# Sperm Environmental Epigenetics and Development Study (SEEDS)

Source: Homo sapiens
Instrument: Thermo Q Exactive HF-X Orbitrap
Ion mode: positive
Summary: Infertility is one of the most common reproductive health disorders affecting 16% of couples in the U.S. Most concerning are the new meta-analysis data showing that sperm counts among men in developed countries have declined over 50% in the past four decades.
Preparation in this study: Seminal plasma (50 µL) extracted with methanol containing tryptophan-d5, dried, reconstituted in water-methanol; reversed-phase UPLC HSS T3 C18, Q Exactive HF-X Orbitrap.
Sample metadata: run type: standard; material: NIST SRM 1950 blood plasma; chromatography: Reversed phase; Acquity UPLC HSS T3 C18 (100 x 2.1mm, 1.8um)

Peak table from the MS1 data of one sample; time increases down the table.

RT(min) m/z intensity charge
17.74 183.099 1.4e6 -
17.74 169.084 1.3e6 -
17.74 185.042 1.3e6 -
17.74 193.131 1.1e6 -
17.74 193.996 8.6e5 -
17.74 162.128 4.9e5 -
17.74 245.099 4.7e5 -
17.74 179.104 4.2e5 -
17.77 171.099 3.9e6 -
17.77 157.954 3.0e6 -
17.77 199.058 7.4e5 -
17.77 174.128 6.0e5 -
17.77 166.849 4.8e5 -
17.77 167.120 4.6e5 -
17.77 125.096 4.2e5 -
17.77 225.035 4.2e5 -
17.77 171.981 4.1e5 -
17.80 485.360 4.2e6 -
17.80 102.128 1.9e6 -
17.80 201.110 1.5e6 -
17.80 243.016 7.9e5 -
17.80 165.006 5.5e5 -
17.80 97.065 5.3e5 -
17.80 214.013 5.0e5 -
17.80 99.042 4.7e5 -
17.80 138.091 4.4e5 -
17.80 186.016 4.2e5 -
17.80 87.100 3.9e5 -
17.80 325.984 3.8e5 -
17.82 756.554 1.2e7 1
17.82 469.365 8.4e6 -
17.82 778.536 8.0e6 1
17.82 407.239 2.6e6 2
17.82 405.740 1.3e6 -
17.82 406.740 1.1e6 -
17.82 251.042 5.6e5 -
17.82 267.033 5.1e5 -
17.82 158.097 5.0e5 -
17.82 218.108 4.9e5 -
17.82 275.999 4.7e5 -
17.82 74.068 3.9e5 -
17.87 184.073 9.0e6 -
17.87 380.750 8.5e6 2
17.87 396.264 8.0e6 2
17.87 380.251 7.8e6 -
17.87 379.251 5.5e6 -
17.87 780.555 5.2e6 1
17.87 731.539 3.2e6 -
17.87 802.537 2.4e6 1
17.87 419.239 8.8e5 -
17.90 166.981 2.5e6 -
17.92 806.570 8.4e6 1
17.92 828.552 5.6e6 1
17.95 337.167 1.5e6 -
17.95 102.933 4.3e5 -
17.95 127.075 3.9e5 -
17.97 804.552 9.6e6 1
17.97 101.003 4.6e5 -
17.97 217.180 4.1e5 -
17.97 203.944 3.4e5 -
18.00 751.573 9.8e6 -
18.00 393.258 5.8e6 -
18.00 208.011 5.1e6 -
18.00 151.075 1.6e6 -
18.00 167.979 1.5e6 -
18.00 185.078 1.3e6 -
18.00 168.976 9.7e5 -
18.00 273.167 8.0e5 -
18.00 134.115 5.6e5 -
18.00 249.185 5.4e5 -
18.00 371.989 4.9e5 -
18.00 199.006 4.9e5 -
18.00 227.125 4.8e5 -
18.00 240.165 4.8e5 -
18.00 229.105 4.6e5 -
18.00 255.156 4.3e5 -
18.00 156.001 4.2e5 -
18.00 141.031 3.9e5 -
18.00 192.975 3.7e5 -
18.00 171.981 3.5e5 -
18.00 141.003 3.4e5 -
18.03 754.536 1.0e7 1
18.03 188.982 2.4e6 -
18.03 155.007 4.6e5 -
18.03 215.053 4.5e5 -
18.03 160.133 4.1e5 -
18.03 79.021 4.1e5 -
18.03 84.081 4.0e5 -
18.03 252.012 3.7e5 -
18.05 118.125 7.7e5 -
18.05 236.968 7.3e5 -
18.05 164.989 4.0e5 -
18.05 223.130 3.8e5 -
18.08 167.979 1.3e6 -
18.08 124.983 5.7e5 -
18.08 116.964 3.6e5 -
18.08 90.969 3.2e5 -
18.13 420.247 8.4e6 2
18.13 419.748 6.9e6 -
18.13 361.167 3.9e6 -
